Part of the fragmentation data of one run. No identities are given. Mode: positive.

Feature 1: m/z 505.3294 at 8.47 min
114.009; 18 | 123.077; 23 | 145.820; 15 | 202.816; 15 | 215.118; 13 | 243.121; 16 | 248.259; 2 | 251.042; 21
304.165; 15 | 321.380; 17 | 366.398; 14 | 371.985; 9 | 376.757; 12 | 433.283; 15 | 489.249; 10 | 502.371; 16
503.311; 32 | 503.411; 16 | 503.447; 20 | 503.827; 13 | 505.331; 100

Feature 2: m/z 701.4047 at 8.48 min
388.018; 57 | 408.263; 92 | 427.256; 73 | 431.149; 55 | 439.204; 63 | 495.260; 65 | 496.270; 88 | 513.290; 61
551.340; 100 | 617.440; 80 | 635.564; 55 | 646.368; 69 | 648.074; 67 | 665.458; 57 | 666.418; 61 | 670.463; 63
679.445; 84 | 685.448; 80 | 686.457; 57 | 691.901; 84 | 698.977; 86 | 699.445; 73

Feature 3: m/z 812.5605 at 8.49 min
47.044; 7 | 54.008; 11 | 107.069; 9 | 120.082; 7 | 146.094; 7 | 147.091; 21 | 148.086; 7 | 148.111; 25
149.105; 12 | 150.126; 100 | 151.124; 32 | 152.116; 13 | 152.139; 7 | 263.060; 7 | 299.061; 8 | 438.270; 7
495.276; 19 | 551.327; 15 | 607.396; 11 | 685.427; 7 | 789.038; 7 | 807.494; 9

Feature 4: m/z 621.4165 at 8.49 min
149.020; 8 | 212.978; 11 | 325.167; 9 | 406.732; 15 | 419.222; 12 | 433.371; 10 | 439.279; 9 | 447.312; 12
492.080; 10 | 501.360; 13 | 503.341; 14 | 553.309; 11 | 573.372; 11 | 577.440; 16 | 614.969; 13 | 616.812; 17
617.435; 10 | 618.330; 12 | 618.469; 10 | 619.251; 11 | 619.394; 30 | 621.417; 100

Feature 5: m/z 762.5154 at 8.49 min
96.072; 21 | 101.069; 21 | 102.126; 50 | 219.189; 18 | 434.934; 19 | 439.202; 37 | 495.268; 100 | 496.267; 47
551.325; 64 | 607.400; 64 | 609.411; 19 | 663.453; 25 | 664.446; 36 | 665.447; 21 | 670.437; 18 | 724.523; 19
725.373; 39 | 726.389; 30 | 728.676; 18 | 759.853; 27 | 760.498; 22 | 760.539; 22

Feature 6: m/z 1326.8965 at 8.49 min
383.120; 10 | 439.202; 16 | 440.209; 13 | 495.268; 71 | 495.486; 12 | 496.264; 29 | 551.327; 68 | 552.331; 25
554.335; 14 | 572.643; 10 | 582.857; 10 | 607.388; 69 | 608.393; 34 | 609.404; 22 | 610.383; 13 | 659.888; 9
662.462; 10 | 662.903; 11 | 663.139; 12 | 663.369; 10 | 663.451; 100 | 664.458; 49

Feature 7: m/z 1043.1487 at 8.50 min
341.331; 9 | 375.260; 11 | 383.238; 9 | 592.357; 13 | 647.417; 40 | 648.419; 32 | 663.444; 10 | 666.312; 14
685.195; 8 | 691.412; 100 | 691.914; 89 | 692.413; 81 | 692.911; 45 | 693.417; 41 | 693.905; 17 | 694.414; 13
701.438; 10 | 701.895; 9 | 703.351; 9 | 720.387; 12 | 721.382; 15 | 722.369; 13

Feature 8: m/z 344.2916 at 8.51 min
57.060; 4 | 174.086; 6 | 175.102; 5 | 188.109; 4 | 189.112; 4 | 190.130; 5 | 230.157; 15 | 232.165; 4
244.177; 6 | 245.174; 6 | 258.189; 5 | 264.178; 4 | 272.196; 4 | 275.973; 4 | 305.134; 4 | 312.240; 7
314.246; 6 | 328.264; 51 | 329.199; 4 | 329.268; 17 | 330.268; 7 | 344.294; 100

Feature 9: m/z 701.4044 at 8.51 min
358.204; 47 | 374.458; 38 | 383.143; 35 | 397.246; 35 | 426.326; 55 | 451.404; 41 | 454.972; 50 | 495.255; 34
516.016; 33 | 641.442; 49 | 643.485; 42 | 645.356; 35 | 657.369; 39 | 664.425; 36 | 674.105; 42 | 682.945; 36
685.437; 71 | 686.419; 35 | 698.113; 50 | 698.416; 43 | 699.459; 100 | 699.556; 45

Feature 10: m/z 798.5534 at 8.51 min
84.105; 4 | 94.023; 4 | 119.953; 5 | 120.084; 4 | 121.088; 4 | 122.092; 4 | 134.097; 12 | 136.111; 100
137.108; 33 | 138.106; 5 | 139.092; 6 | 467.301; 4 | 479.215; 4 | 495.263; 5 | 496.292; 4 | 607.384; 7
608.407; 5 | 609.409; 4 | 776.562; 5 | 795.517; 6 | 796.510; 7 | 796.562; 7

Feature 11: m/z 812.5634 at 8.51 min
134.093; 6 | 147.092; 24 | 148.065; 8 | 148.109; 20 | 148.175; 8 | 149.110; 14 | 150.054; 8 | 150.127; 100
151.125; 34 | 152.105; 11 | 152.121; 7 | 185.118; 8 | 202.125; 7 | 215.138; 7 | 371.218; 8 | 492.875; 7
495.273; 9 | 594.243; 7 | 607.404; 8 | 685.429; 7 | 701.457; 8 | 809.529; 10

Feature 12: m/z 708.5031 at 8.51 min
383.137; 37 | 386.153; 33 | 439.205; 55 | 440.188; 42 | 495.269; 44 | 495.312; 30 | 496.262; 37 | 551.328; 40
552.148; 28 | 569.693; 31 | 607.384; 100 | 647.411; 59 | 649.269; 29 | 661.448; 41 | 663.466; 29 | 686.473; 44
687.459; 51 | 691.413; 33 | 704.329; 37 | 705.494; 41 | 705.548; 32 | 706.466; 46

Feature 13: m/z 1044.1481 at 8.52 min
381.329; 11 | 382.312; 11 | 383.311; 12 | 495.268; 10 | 536.291; 12 | 591.368; 12 | 647.420; 33 | 648.427; 21
649.429; 13 | 662.428; 14 | 664.312; 16 | 691.409; 100 | 691.911; 80 | 692.413; 96 | 692.911; 53 | 693.415; 14
693.923; 21 | 700.410; 15 | 704.350; 12 | 720.377; 16 | 721.387; 17 | 724.374; 11

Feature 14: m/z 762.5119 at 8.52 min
92.989; 36 | 94.061; 31 | 100.109; 29 | 102.125; 89 | 194.132; 26 | 267.130; 24 | 327.090; 24 | 383.136; 38
439.204; 88 | 441.191; 25 | 482.235; 30 | 495.267; 100 | 495.348; 24 | 496.268; 44 | 497.264; 32 | 551.310; 40
607.388; 74 | 663.451; 45 | 685.449; 35 | 709.331; 45 | 725.377; 61 | 750.379; 25

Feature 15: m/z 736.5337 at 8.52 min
277.065; 29 | 279.203; 26 | 311.288; 27 | 340.203; 26 | 410.280; 30 | 440.219; 28 | 471.940; 35 | 495.264; 72
551.321; 37 | 552.386; 33 | 595.233; 29 | 607.395; 53 | 608.395; 53 | 619.240; 26 | 647.421; 100 | 648.301; 53
648.402; 58 | 649.277; 27 | 699.439; 28 | 723.407; 26 | 725.406; 28 | 733.539; 66

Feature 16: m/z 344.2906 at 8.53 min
100.969; 5 | 125.998; 7 | 135.112; 6 | 174.087; 16 | 185.836; 6 | 197.998; 9 | 212.142; 6 | 216.138; 8
230.159; 19 | 245.183; 11 | 259.171; 7 | 275.163; 5 | 313.973; 8 | 314.243; 12 | 317.201; 5 | 317.385; 6
325.123; 7 | 328.262; 47 | 329.258; 15 | 330.273; 6 | 331.278; 4 | 344.292; 100

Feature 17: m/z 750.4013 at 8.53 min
190.165; 14 | 213.035; 11 | 446.886; 13 | 487.177; 22 | 496.238; 12 | 505.186; 11 | 535.867; 13 | 571.389; 11
648.214; 12 | 655.277; 23 | 655.369; 12 | 679.469; 13 | 685.434; 100 | 686.442; 53 | 691.936; 13 | 693.340; 14
694.347; 12 | 709.382; 85 | 710.385; 62 | 711.373; 59 | 712.374; 33 | 721.378; 11

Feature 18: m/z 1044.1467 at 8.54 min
383.271; 23 | 385.297; 12 | 607.396; 9 | 647.418; 25 | 647.425; 19 | 648.435; 28 | 649.412; 9 | 664.309; 12
691.410; 69 | 691.911; 100 | 692.411; 48 | 692.915; 36 | 693.412; 26 | 693.801; 10 | 694.407; 11 | 700.393; 10
700.910; 14 | 705.342; 9 | 712.931; 9 | 720.398; 17 | 721.386; 13 | 722.366; 15

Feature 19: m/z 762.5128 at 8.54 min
100.075; 33 | 100.129; 32 | 102.126; 46 | 243.764; 35 | 429.075; 30 | 439.203; 73 | 440.208; 35 | 444.726; 26
453.267; 33 | 495.261; 91 | 496.269; 100 | 497.269; 40 | 537.693; 36 | 551.323; 71 | 553.331; 26 | 607.387; 28
663.448; 54 | 694.315; 28 | 710.327; 32 | 725.370; 73 | 740.493; 27 | 759.802; 29

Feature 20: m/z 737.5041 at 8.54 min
178.152; 17 | 186.127; 23 | 237.131; 14 | 243.981; 16 | 327.092; 15 | 367.114; 14 | 367.694; 17 | 408.700; 17
409.767; 20 | 439.203; 44 | 495.266; 23 | 539.337; 21 | 551.325; 14 | 552.327; 19 | 607.364; 19 | 611.245; 17
621.198; 16 | 626.373; 14 | 685.230; 16 | 733.523; 15 | 735.485; 31 | 737.500; 100

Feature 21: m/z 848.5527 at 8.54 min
133.070; 26 | 166.007; 28 | 170.084; 48 | 184.116; 28 | 185.108; 100 | 185.169; 29 | 186.104; 44 | 186.126; 81
187.094; 47 | 187.123; 53 | 188.105; 39 | 188.138; 61 | 189.137; 65 | 190.161; 38 | 273.152; 28 | 555.834; 31
594.421; 26 | 607.386; 49 | 685.426; 55 | 686.438; 60 | 757.505; 36 | 808.012; 34

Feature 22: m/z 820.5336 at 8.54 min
132.934; 10 | 143.070; 9 | 147.099; 9 | 156.080; 10 | 158.095; 100 | 159.098; 20 | 161.108; 52 | 162.126; 51
163.133; 19 | 164.135; 9 | 487.779; 12 | 488.826; 10 | 495.262; 9 | 597.404; 11 | 685.435; 58 | 685.621; 11
686.434; 36 | 687.438; 10 | 691.407; 9 | 816.572; 11 | 817.523; 10 | 820.542; 9

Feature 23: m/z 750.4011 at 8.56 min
207.801; 9 | 333.085; 9 | 345.206; 9 | 431.280; 9 | 488.177; 12 | 528.680; 9 | 543.306; 9 | 631.442; 9
670.946; 8 | 685.435; 60 | 686.444; 22 | 693.347; 19 | 693.405; 12 | 694.338; 13 | 695.338; 16 | 696.346; 15
709.379; 100 | 709.725; 8 | 710.383; 34 | 711.374; 44 | 712.380; 19 | 713.392; 11

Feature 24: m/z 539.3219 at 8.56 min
149.042; 17 | 187.147; 21 | 188.139; 16 | 197.119; 17 | 219.917; 20 | 225.039; 16 | 253.182; 14 | 257.862; 20
289.151; 14 | 385.148; 16 | 411.889; 16 | 416.040; 15 | 442.237; 15 | 460.234; 14 | 483.857; 14 | 497.275; 100
498.284; 42 | 499.302; 19 | 500.286; 16 | 537.251; 14 | 537.314; 14 | 537.371; 13

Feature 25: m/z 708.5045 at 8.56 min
186.094; 49 | 193.152; 49 | 201.040; 71 | 265.101; 62 | 439.204; 93 | 495.270; 100 | 496.272; 71 | 503.331; 63
551.321; 97 | 552.332; 55 | 561.164; 70 | 607.397; 87 | 647.419; 89 | 663.459; 89 | 668.767; 64 | 683.793; 71
687.476; 70 | 688.479; 96 | 692.418; 90 | 705.447; 69 | 706.157; 66 | 706.812; 55

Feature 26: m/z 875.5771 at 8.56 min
68.980; 11 | 171.090; 13 | 211.123; 22 | 212.140; 12 | 212.162; 13 | 212.203; 11 | 213.139; 100 | 214.153; 55
214.256; 13 | 215.123; 54 | 215.165; 27 | 216.126; 13 | 217.103; 89 | 218.187; 11 | 229.148; 11 | 357.747; 14
632.440; 12 | 685.439; 20 | 686.441; 14 | 809.592; 11 | 873.552; 17 | 874.050; 11

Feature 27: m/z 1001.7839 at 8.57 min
277.847; 18 | 335.239; 19 | 337.156; 30 | 338.176; 20 | 341.270; 73 | 342.269; 37 | 344.299; 20 | 436.383; 19
439.228; 21 | 440.208; 23 | 495.265; 91 | 496.271; 25 | 527.592; 18 | 550.358; 21 | 551.326; 100 | 552.325; 30
584.780; 19 | 607.388; 33 | 608.398; 41 | 663.456; 81 | 664.448; 47 | 685.426; 26

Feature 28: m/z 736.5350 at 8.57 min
171.062; 57 | 329.134; 44 | 358.946; 48 | 409.284; 56 | 439.208; 74 | 442.823; 41 | 460.132; 45 | 495.259; 85
495.267; 60 | 496.232; 43 | 496.272; 76 | 551.332; 100 | 606.385; 44 | 627.938; 41 | 633.452; 72 | 648.423; 41
650.390; 61 | 663.446; 45 | 679.329; 41 | 694.415; 53 | 723.382; 62 | 734.531; 42

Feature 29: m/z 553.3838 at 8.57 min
129.986; 34 | 135.123; 34 | 145.095; 32 | 171.067; 33 | 186.089; 31 | 199.103; 36 | 217.196; 41 | 227.193; 31
238.958; 32 | 271.156; 26 | 297.166; 37 | 299.187; 44 | 339.872; 25 | 365.146; 25 | 466.279; 31 | 476.365; 29
523.321; 28 | 545.396; 40 | 550.630; 50 | 551.360; 100 | 551.610; 27 | 553.380; 73

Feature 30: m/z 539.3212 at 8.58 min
109.105; 5 | 178.139; 6 | 260.143; 7 | 304.363; 5 | 309.128; 6 | 315.760; 5 | 328.213; 6 | 389.076; 6
429.826; 5 | 430.078; 6 | 441.213; 40 | 442.221; 17 | 482.072; 6 | 483.262; 7 | 485.132; 5 | 496.398; 7
497.274; 100 | 498.282; 42 | 498.346; 6 | 499.287; 12 | 536.512; 6 | 539.323; 10

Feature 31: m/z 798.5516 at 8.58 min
93.876; 4 | 96.887; 4 | 111.909; 4 | 133.079; 4 | 134.095; 8 | 136.111; 100 | 137.108; 41 | 138.054; 4
138.094; 4 | 138.113; 4 | 140.144; 4 | 222.110; 4 | 249.157; 4 | 383.145; 4 | 467.802; 4 | 607.384; 12
663.447; 5 | 664.456; 7 | 784.508; 4 | 793.879; 4 | 795.546; 9 | 796.539; 4

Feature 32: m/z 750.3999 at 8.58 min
487.179; 7 | 523.212; 7 | 631.448; 6 | 653.318; 6 | 654.325; 8 | 662.466; 6 | 665.374; 6 | 675.925; 6
678.287; 6 | 679.464; 5 | 685.433; 51 | 686.443; 18 | 693.342; 36 | 694.341; 8 | 694.349; 12 | 695.347; 11
696.351; 11 | 709.374; 100 | 710.384; 24 | 711.377; 38 | 712.377; 17 | 713.377; 10

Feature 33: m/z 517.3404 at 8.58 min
91.055; 12 | 114.925; 11 | 131.075; 12 | 147.119; 14 | 171.106; 11 | 199.131; 11 | 203.179; 11 | 205.195; 14
235.797; 11 | 240.885; 12 | 251.046; 100 | 263.903; 12 | 307.109; 79 | 308.113; 40 | 363.167; 51 | 364.185; 18
365.182; 15 | 367.084; 11 | 419.234; 11 | 420.230; 13 | 515.356; 12 | 515.402; 31

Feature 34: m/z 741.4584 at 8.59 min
83.029; 32 | 227.146; 41 | 242.163; 35 | 296.100; 39 | 327.057; 31 | 383.145; 68 | 414.248; 34 | 439.197; 73
467.298; 37 | 495.266; 100 | 551.322; 67 | 552.326; 38 | 607.401; 65 | 608.411; 43 | 658.093; 43 | 679.993; 31
685.452; 61 | 686.435; 54 | 687.446; 33 | 737.512; 45 | 737.988; 29 | 739.232; 31

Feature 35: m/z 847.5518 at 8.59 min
128.863; 19 | 182.097; 24 | 184.111; 39 | 185.107; 100 | 186.108; 39 | 186.126; 57 | 186.185; 20 | 187.127; 27
188.139; 25 | 189.139; 23 | 190.155; 23 | 539.309; 18 | 585.401; 19 | 685.427; 32 | 686.424; 33 | 689.457; 19
756.514; 22 | 757.523; 31 | 845.090; 22 | 845.518; 26 | 845.526; 21 | 845.586; 19

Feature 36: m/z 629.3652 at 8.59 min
137.137; 19 | 193.049; 17 | 252.021; 15 | 307.098; 25 | 362.211; 12 | 363.182; 15 | 419.229; 16 | 545.411; 14
564.389; 16 | 582.486; 18 | 585.410; 15 | 587.418; 12 | 589.427; 13 | 612.345; 18 | 622.414; 13 | 625.934; 13
626.396; 13 | 626.462; 16 | 626.886; 16 | 627.334; 12 | 627.419; 15 | 629.371; 100

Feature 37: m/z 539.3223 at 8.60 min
95.083; 30 | 103.017; 24 | 117.897; 22 | 158.077; 24 | 187.860; 23 | 281.054; 22 | 282.046; 22 | 315.303; 27
340.246; 28 | 419.229; 26 | 441.216; 68 | 442.218; 22 | 446.053; 22 | 497.276; 100 | 498.277; 74 | 498.445; 22
500.294; 25 | 520.379; 23 | 521.396; 24 | 536.369; 24 | 537.271; 22 | 539.324; 36

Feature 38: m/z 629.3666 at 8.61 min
106.902; 13 | 131.061; 9 | 180.126; 10 | 216.100; 10 | 252.871; 10 | 281.048; 10 | 347.057; 10 | 357.145; 11
384.179; 10 | 386.172; 9 | 413.273; 10 | 429.463; 9 | 545.367; 9 | 547.326; 9 | 586.368; 9 | 589.438; 12
610.375; 9 | 625.540; 10 | 626.389; 9 | 627.094; 9 | 627.402; 18 | 629.371; 100

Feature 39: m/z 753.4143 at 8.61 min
94.064; 35 | 150.124; 9 | 252.093; 9 | 490.176; 10 | 495.256; 10 | 631.426; 15 | 639.288; 10 | 685.091; 12
685.430; 70 | 686.436; 61 | 687.435; 12 | 688.445; 9 | 693.343; 23 | 694.330; 10 | 694.368; 15 | 695.341; 35
696.346; 13 | 709.376; 100 | 710.388; 44 | 711.372; 90 | 712.376; 54 | 750.489; 10

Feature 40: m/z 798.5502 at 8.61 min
78.023; 7 | 91.053; 5 | 120.083; 6 | 121.089; 7 | 133.076; 13 | 134.077; 5 | 134.096; 7 | 136.019; 7
136.110; 100 | 137.109; 35 | 138.090; 10 | 226.954; 6 | 286.173; 5 | 439.202; 7 | 441.215; 5 | 495.268; 9
518.356; 5 | 551.332; 6 | 607.386; 7 | 685.421; 11 | 726.992; 5 | 795.551; 6

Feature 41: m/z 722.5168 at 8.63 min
383.142; 3 | 439.201; 7 | 440.203; 3 | 495.263; 12 | 551.324; 4 | 607.389; 4 | 608.397; 4 | 685.433; 100
686.433; 23

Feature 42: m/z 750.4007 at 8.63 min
163.147; 3 | 272.843; 3 | 322.201; 3 | 378.230; 4 | 387.201; 5 | 415.934; 4 | 433.142; 4 | 487.185; 4
512.688; 3 | 631.427; 4 | 653.320; 4 | 685.426; 17 | 686.437; 3 | 693.348; 14 | 694.352; 10 | 695.346; 8
696.335; 5 | 709.379; 100 | 710.380; 43 | 711.377; 46 | 712.378; 15 | 713.381; 5

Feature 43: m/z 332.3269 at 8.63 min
61.018; 34 | 90.905; 19 | 91.055; 16 | 107.073; 51 | 124.117; 54 | 200.115; 43 | 240.270; 100 | 241.274; 42
257.134; 38 | 259.171; 34 | 273.119; 12 | 274.183; 46 | 289.167; 32 | 302.141; 33 | 307.831; 29 | 316.128; 58
332.328; 32

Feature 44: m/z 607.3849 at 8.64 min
249.081; 32 | 271.136; 30 | 286.018; 33 | 287.163; 33 | 327.066; 45 | 328.075; 31 | 335.093; 30 | 342.331; 30
348.160; 28 | 351.846; 32 | 355.218; 35 | 382.780; 33 | 383.140; 51 | 384.149; 34 | 385.144; 51 | 439.198; 100
476.390; 28 | 495.260; 85 | 498.275; 32 | 538.376; 38 | 551.326; 90 | 605.415; 75

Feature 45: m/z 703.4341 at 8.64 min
151.145; 28 | 158.964; 28 | 201.147; 29 | 226.950; 28 | 243.136; 25 | 257.143; 28 | 275.110; 25 | 320.139; 28
379.214; 24 | 551.335; 27 | 588.361; 25 | 607.372; 34 | 607.409; 27 | 612.423; 28 | 619.417; 27 | 633.541; 25
645.424; 30 | 662.404; 26 | 677.452; 35 | 700.475; 100 | 701.440; 87 | 701.477; 46

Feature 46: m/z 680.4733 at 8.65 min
150.088; 10 | 152.099; 8 | 192.033; 8 | 251.049; 12 | 307.114; 10 | 327.080; 8 | 345.976; 8 | 383.139; 42
384.142; 8 | 439.199; 83 | 441.204; 11 | 495.265; 100 | 496.266; 20 | 497.276; 11 | 520.367; 11 | 551.326; 81
552.326; 25 | 607.389; 55 | 608.390; 38 | 628.367; 8 | 663.448; 20 | 664.471; 12

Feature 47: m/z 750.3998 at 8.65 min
253.081; 5 | 441.294; 5 | 487.179; 7 | 521.231; 5 | 608.136; 4 | 639.294; 5 | 648.671; 4 | 653.305; 9
655.325; 6 | 685.427; 6 | 685.434; 12 | 686.442; 5 | 687.486; 5 | 693.353; 21 | 694.358; 12 | 695.349; 9
696.345; 7 | 709.379; 100 | 710.382; 42 | 711.379; 59 | 712.381; 38 | 713.370; 5

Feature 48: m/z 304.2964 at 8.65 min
91.053; 41 | 120.046; 36 | 121.067; 23 | 173.103; 31 | 176.112; 28 | 190.118; 21 | 194.235; 23 | 201.102; 21
211.140; 23 | 212.234; 100 | 213.105; 32 | 213.143; 33 | 213.251; 22 | 232.932; 21 | 233.090; 26 | 245.117; 27
247.106; 28 | 271.140; 25 | 288.136; 23 | 289.120; 23 | 302.286; 21 | 304.301; 21

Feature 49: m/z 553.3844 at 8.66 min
53.063; 34 | 125.090; 35 | 139.934; 33 | 147.084; 40 | 154.086; 37 | 162.132; 48 | 184.892; 34 | 209.837; 33
247.244; 38 | 252.957; 46 | 327.241; 33 | 329.246; 44 | 330.182; 37 | 390.215; 33 | 517.351; 41 | 530.219; 40
540.369; 33 | 550.627; 63 | 551.354; 74 | 551.433; 59 | 551.615; 100 | 553.385; 64

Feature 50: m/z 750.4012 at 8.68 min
331.146; 7 | 385.054; 4 | 387.208; 5 | 487.164; 5 | 631.433; 4 | 637.288; 10 | 653.311; 7 | 655.325; 4
656.323; 4 | 679.453; 4 | 685.411; 5 | 693.351; 24 | 694.359; 10 | 694.436; 5 | 695.343; 13 | 696.354; 5
709.380; 100 | 710.384; 56 | 711.380; 48 | 712.378; 27 | 713.376; 4 | 725.819; 4

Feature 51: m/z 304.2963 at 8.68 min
71.100; 29 | 91.051; 29 | 98.896; 45 | 134.095; 28 | 142.078; 29 | 146.091; 32 | 147.092; 38 | 148.077; 40
150.083; 30 | 172.107; 27 | 176.139; 32 | 185.107; 30 | 212.237; 100 | 246.216; 27 | 248.150; 32 | 251.967; 34
262.102; 27 | 273.153; 33 | 274.132; 29 | 291.195; 27 | 302.210; 34 | 304.300; 43

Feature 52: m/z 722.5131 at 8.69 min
114.086; 6 | 166.110; 6 | 383.143; 11 | 439.206; 17 | 440.117; 6 | 440.204; 8 | 441.212; 6 | 495.263; 27
496.272; 9 | 496.336; 6 | 532.004; 6 | 551.327; 18 | 607.392; 22 | 656.460; 7 | 665.455; 11 | 685.433; 100
686.439; 32 | 700.445; 6 | 704.454; 6 | 719.475; 13 | 720.488; 15 | 722.519; 8

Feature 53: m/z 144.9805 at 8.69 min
103.955; 100 | 105.078; 39 | 105.958; 78 | 116.063; 47 | 121.966; 73 | 123.963; 87 | 130.065; 42 | 131.059; 45
131.962; 76 | 132.079; 13

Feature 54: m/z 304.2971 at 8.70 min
91.053; 57 | 111.980; 51 | 120.081; 61 | 123.077; 56 | 133.088; 44 | 137.104; 49 | 147.065; 48 | 151.021; 43
154.062; 46 | 162.104; 47 | 184.104; 45 | 204.179; 51 | 212.236; 100 | 213.239; 39 | 226.123; 40 | 249.154; 40
263.121; 47 | 276.756; 49 | 284.196; 39 | 286.223; 51 | 290.187; 39 | 302.283; 48

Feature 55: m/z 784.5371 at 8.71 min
73.054; 8 | 116.082; 9 | 117.097; 8 | 122.095; 100 | 123.093; 15 | 124.083; 13 | 129.981; 9 | 158.964; 7
226.940; 8 | 262.221; 8 | 292.157; 8 | 316.106; 8 | 409.280; 8 | 495.261; 16 | 551.325; 13 | 552.331; 9
607.395; 19 | 713.424; 8 | 727.739; 8 | 781.188; 8 | 782.188; 14 | 784.541; 8

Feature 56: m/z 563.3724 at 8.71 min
121.100; 12 | 135.114; 11 | 158.959; 10 | 218.206; 14 | 273.109; 10 | 282.263; 10 | 325.295; 11 | 343.179; 13
374.149; 10 | 387.225; 12 | 415.727; 13 | 423.933; 10 | 459.395; 11 | 498.306; 11 | 511.531; 11 | 522.078; 11
533.321; 11 | 560.394; 15 | 561.392; 37 | 561.503; 18 | 561.847; 10 | 563.373; 100

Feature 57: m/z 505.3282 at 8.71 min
107.083; 13 | 110.099; 13 | 111.129; 14 | 121.104; 13 | 122.107; 13 | 123.121; 16 | 137.132; 13 | 167.089; 16
185.140; 15 | 200.104; 14 | 299.169; 14 | 311.238; 14 | 335.173; 16 | 354.183; 14 | 397.209; 13 | 427.868; 16
438.393; 14 | 467.358; 15 | 503.313; 33 | 503.384; 15 | 503.424; 30 | 505.332; 100

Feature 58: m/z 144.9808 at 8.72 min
60.996; 32 | 103.956; 74 | 105.953; 36 | 107.073; 26 | 116.046; 31 | 118.060; 37 | 121.964; 100 | 123.970; 41
124.144; 13 | 131.059; 46 | 131.957; 78 | 132.067; 36 | 133.072; 14 | 133.962; 41

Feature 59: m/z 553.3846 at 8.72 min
107.079; 17 | 124.934; 17 | 125.128; 21 | 135.001; 19 | 157.100; 20 | 165.162; 18 | 167.035; 18 | 168.946; 20
193.113; 24 | 207.099; 18 | 209.134; 23 | 243.214; 21 | 298.337; 18 | 313.190; 29 | 326.751; 19 | 335.268; 20
354.956; 19 | 439.182; 18 | 538.265; 17 | 551.363; 37 | 551.609; 30 | 553.382; 100

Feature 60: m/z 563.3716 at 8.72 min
90.973; 7 | 114.090; 7 | 119.082; 9 | 124.101; 8 | 137.130; 8 | 170.879; 10 | 239.867; 8 | 281.218; 9
281.301; 7 | 295.128; 9 | 296.284; 7 | 362.203; 7 | 403.254; 9 | 451.242; 13 | 468.215; 8 | 468.491; 8
521.386; 8 | 525.413; 7 | 560.376; 10 | 561.327; 8 | 561.395; 20 | 563.372; 100

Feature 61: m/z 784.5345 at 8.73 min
122.094; 100 | 123.092; 20 | 124.085; 47 | 219.183; 20 | 226.159; 26 | 335.330; 22 | 398.166; 21 | 399.935; 21
439.211; 19 | 446.272; 23 | 485.421; 20 | 495.265; 55 | 519.290; 25 | 527.322; 19 | 532.839; 19 | 552.329; 26
597.370; 21 | 607.389; 30 | 664.465; 19 | 779.948; 23 | 781.178; 21 | 782.194; 33

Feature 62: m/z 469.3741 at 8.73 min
101.075; 84 | 109.103; 71 | 121.104; 96 | 122.960; 59 | 129.987; 57 | 149.143; 72 | 159.115; 75 | 185.121; 60
197.111; 75 | 198.971; 69 | 200.132; 78 | 227.124; 74 | 243.192; 56 | 262.127; 57 | 275.159; 59 | 288.176; 54
358.354; 60 | 404.278; 59 | 427.152; 60 | 447.286; 76 | 467.332; 100 | 467.379; 100

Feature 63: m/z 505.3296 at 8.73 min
107.081; 14 | 121.104; 29 | 184.886; 18 | 199.164; 19 | 222.151; 16 | 226.941; 16 | 278.285; 14 | 284.163; 14
347.265; 16 | 349.275; 15 | 368.221; 17 | 399.836; 16 | 413.964; 15 | 443.329; 18 | 453.419; 17 | 465.319; 24
502.388; 19 | 502.455; 14 | 503.310; 25 | 503.348; 21 | 503.422; 28 | 505.336; 100

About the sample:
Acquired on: maXis
Sample: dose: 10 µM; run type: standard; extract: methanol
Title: NIH Pharmacologically Active Library
Repository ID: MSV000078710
